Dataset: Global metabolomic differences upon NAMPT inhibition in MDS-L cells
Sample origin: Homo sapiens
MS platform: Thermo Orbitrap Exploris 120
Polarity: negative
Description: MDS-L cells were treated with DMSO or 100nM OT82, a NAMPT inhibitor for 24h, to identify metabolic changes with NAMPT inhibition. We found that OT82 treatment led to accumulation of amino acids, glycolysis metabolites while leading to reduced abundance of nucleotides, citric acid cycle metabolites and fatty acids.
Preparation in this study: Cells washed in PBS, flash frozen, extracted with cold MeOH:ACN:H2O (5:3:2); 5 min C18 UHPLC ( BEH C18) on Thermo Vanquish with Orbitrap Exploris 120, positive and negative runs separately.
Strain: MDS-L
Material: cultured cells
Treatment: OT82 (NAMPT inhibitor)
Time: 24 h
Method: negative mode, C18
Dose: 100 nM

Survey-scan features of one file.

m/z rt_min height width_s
449.295 2.19 5.0e5 11
313.238 2.19 1.2e6 2
865.502 2.20 6.6e5 2
375.294 2.20 1.4e7 15
519.391 2.20 1.0e6 11
112.986 2.20 9.2e5 24
413.197 2.20 5.9e5 2
389.309 2.21 6.9e7 26
365.218 2.21 1.3e7 14
305.197 2.21 1.1e7 14
351.203 2.21 5.2e6 13
533.406 2.21 2.6e6 51
127.001 2.21 6.2e5 8
417.341 2.21 7.9e5 21
428.874 2.21 7.0e5 1
430.871 2.21 5.8e5 1
225.150 2.22 4.2e5 3
315.254 2.22 1.6e6 2
325.163 2.22 8.7e5 2
255.233 2.22 6.8e5 21
315.134 2.22 6.1e5 2
257.176 2.23 1.1e8 2
587.471 2.23 9.9e6 2
563.381 2.23 3.9e6 2
134.895 2.23 2.3e6 6
339.179 2.23 2.2e6 2
83.050 2.23 2.1e6 2
515.359 2.23 1.9e6 1
183.139 2.23 1.5e6 2
127.040 2.23 1.4e6 2
665.449 2.23 1.1e6 2
671.380 2.23 7.3e5 1
78.919 2.23 6.4e5 12
353.164 2.23 6.2e5 2
537.341 2.23 5.4e5 1
731.568 2.23 4.4e5 2
623.347 2.23 4.2e5 2
313.079 2.24 4.0e6 1
91.022 2.24 7.0e5 1
314.078 2.24 6.4e5 1
297.047 2.24 4.8e5 2
315.075 2.24 4.8e5 1
171.139 2.25 6.5e6 2
501.435 2.25 1.1e6 2
243.197 2.25 1.1e6 2
65.015 2.25 6.4e5 2
158.939 2.26 7.3e5 3
477.344 2.26 6.0e5 2
341.174 2.26 3.2e6 12
80.917 2.27 6.1e5 4
134.895 2.27 7.7e5 6
134.865 2.27 6.2e5 35
343.171 2.28 1.4e6 12
271.228 2.28 7.7e5 3
309.174 2.28 4.7e5 59
342.178 2.28 4.6e5 8
327.254 2.28 4.3e5 2
103.040 2.28 4.0e5 22
65.015 2.30 7.1e5 3
132.868 2.30 1.1e6 85
269.212 2.30 6.8e5 3
125.900 2.30 4.0e5 39
325.184 2.31 1.4e6 59
297.153 2.31 6.6e5 52
118.927 2.31 8.9e5 5
197.155 2.32 4.9e5 2
311.169 2.33 1.6e6 80
366.269 2.33 7.3e5 61
185.155 2.34 7.3e5 4
233.155 2.35 6.4e5 2
297.244 2.35 4.4e5 2
82.954 2.35 4.2e5 18
367.262 2.36 1.5e6 61
173.046 2.36 7.8e5 16
339.200 2.36 7.6e5 57
165.041 2.37 7.6e5 1
80.917 2.37 6.2e5 8
78.919 2.38 6.0e5 8
205.160 2.41 8.7e6 1
366.222 2.41 6.5e5 6
65.015 2.44 1.5e6 1
134.895 2.44 5.4e5 3
199.170 2.45 2.9e6 1
529.466 2.45 1.1e6 2
587.339 2.45 4.1e5 22
365.265 2.45 4.5e6 65
509.362 2.45 1.9e6 89
265.148 2.45 1.8e6 80
511.358 2.45 6.8e5 87
299.259 2.45 6.7e5 2
536.381 2.45 6.4e5 78
293.179 2.45 4.2e5 60
297.244 2.46 4.0e5 2
78.919 2.49 5.8e5 6
271.228 2.51 4.0e5 2
173.046 2.51 7.5e5 2
213.186 2.52 5.5e5 2
80.917 2.53 7.1e5 7
564.344 2.53 4.2e5 2
173.046 2.55 6.7e5 3
80.917 2.57 6.4e5 2
698.287 2.59 5.2e5 2
695.312 2.60 2.0e6 2
671.268 2.60 4.4e5 2
327.233 2.60 7.2e5 2
173.046 2.61 8.0e5 21
112.986 2.62 1.8e6 83
78.919 2.64 6.1e5 10
80.917 2.67 6.0e5 3
303.233 2.69 8.1e5 2
227.202 2.70 3.6e6 2
557.497 2.70 1.3e6 2
65.015 2.70 8.2e5 4
329.249 2.72 5.5e5 2
65.015 2.73 9.3e5 6
159.939 2.73 4.2e5 21
253.217 2.73 1.0e6 4
78.919 2.74 6.4e5 2
80.917 2.76 6.9e5 25
279.233 2.79 4.4e5 2
241.217 2.82 1.4e6 2
159.939 2.84 4.5e5 6
241.217 2.87 1.0e6 2
159.939 2.88 4.7e5 7
78.919 2.89 6.1e5 7
78.919 2.94 6.0e5 2
267.233 2.97 4.6e5 2
78.919 2.97 5.8e5 3
159.939 2.98 4.2e5 1
173.046 2.99 5.8e5 6
78.919 3.00 5.5e5 1
159.939 3.01 4.7e5 2
65.015 3.06 9.5e5 9
159.939 3.07 5.5e5 2
255.233 3.07 2.8e7 2
585.528 3.07 3.7e6 2
351.221 3.07 9.5e5 3
337.236 3.07 8.6e5 3
118.933 3.07 4.7e5 2
281.249 3.11 5.8e6 2
611.544 3.11 7.8e5 2
173.046 3.11 6.6e5 4
510.365 3.11 6.5e5 85
118.933 3.11 4.5e5 2
78.919 3.14 6.5e5 15
80.917 3.16 6.4e5 7
159.939 3.18 5.6e5 11
118.933 3.20 4.4e5 10
80.917 3.23 5.7e5 1
65.015 3.24 8.0e5 5
80.917 3.25 6.8e5 28
78.919 3.29 5.7e5 5
269.249 3.34 5.2e5 3
78.919 3.37 6.4e5 6
118.933 3.37 4.3e5 5
173.046 3.39 5.0e5 4
159.939 3.42 6.5e5 11
173.046 3.42 5.6e5 7
78.919 3.46 5.7e5 3
161.914 3.49 7.0e5 41
65.015 3.52 1.3e6 1
78.919 3.53 6.1e5 5
173.046 3.56 5.1e5 5
283.264 3.65 2.1e7 3
158.939 3.65 1.1e7 15
134.895 3.65 6.2e6 8
136.892 3.65 1.9e6 8
159.939 3.65 1.4e6 14
613.560 3.65 1.1e6 3
379.252 3.65 8.8e5 3
341.174 3.65 6.9e5 17
135.895 3.65 6.7e5 8
275.054 3.65 6.5e5 8
161.914 3.65 6.4e5 11
99.926 3.65 5.5e5 7
156.945 3.65 5.1e5 8
87.009 3.65 4.5e5 4
78.919 3.70 6.0e5 5
87.009 3.70 5.4e5 4
156.945 3.70 4.4e5 5
256.846 3.71 4.3e5 14
216.854 3.72 2.8e6 14
217.854 3.72 6.4e5 13
87.009 3.73 5.2e5 1
116.928 3.74 1.2e8 13
117.929 3.74 1.3e7 13
114.934 3.74 5.8e6 15
118.927 3.74 3.3e6 13
112.986 3.74 9.0e5 5
221.121 3.74 8.2e5 6
173.046 3.74 6.5e5 9
159.066 3.74 5.5e5 5
329.288 3.75 4.5e5 2
88.004 3.75 1.5e6 2
101.024 3.75 8.3e5 3
231.087 3.75 7.4e5 3
129.056 3.75 4.0e5 5
128.035 3.76 2.6e6 1
103.040 3.76 2.2e6 3
239.078 3.76 1.2e6 15
365.218 3.76 9.6e5 3
155.002 3.76 9.0e5 3
305.197 3.76 8.1e5 3
215.092 3.76 6.7e5 3
375.294 3.76 3.1e6 3
160.936 3.76 1.1e6 2
722.513 3.76 6.1e5 3
519.391 3.77 7.5e5 2
766.539 3.77 4.2e5 3
145.051 3.77 5.5e5 4
173.082 3.77 4.4e5 2
478.390 3.78 7.5e5 2
187.098 3.78 4.0e5 3
89.024 3.78 1.2e6 2
761.581 3.78 8.5e5 3
136.863 3.78 5.1e5 3
141.017 3.79 9.6e6 3
127.001 3.79 2.0e6 3
235.974 3.79 1.1e6 1
146.966 3.79 4.6e5 2
132.868 3.79 2.4e6 2
134.865 3.79 1.4e6 2
234.976 3.79 1.4e6 1
247.843 3.79 1.1e6 1
245.845 3.79 1.0e6 1
225.796 3.79 8.3e5 1
223.798 3.80 1.7e6 1
123.902 3.80 1.5e6 3
221.801 3.80 1.3e6 1
198.897 3.80 1.2e6 1
212.835 3.80 6.7e5 1
171.103 3.80 5.3e5 1
196.902 3.80 1.1e6 2
276.874 3.80 1.1e6 1
214.833 3.80 6.6e5 1
147.947 3.80 6.5e5 2
125.900 3.80 5.7e5 3
236.879 3.80 4.3e5 2
96.960 3.81 8.2e5 2
130.931 3.82 7.3e5 3
114.936 3.82 7.0e5 7
257.176 3.82 4.8e5 1
134.895 3.86 1.2e6 16
96.970 3.88 2.2e6 22
194.906 3.92 4.0e6 25
195.906 3.92 6.2e5 22
272.883 3.92 4.7e5 12
196.895 3.97 7.2e5 16
294.831 3.99 7.2e5 13
216.854 4.02 1.1e6 16
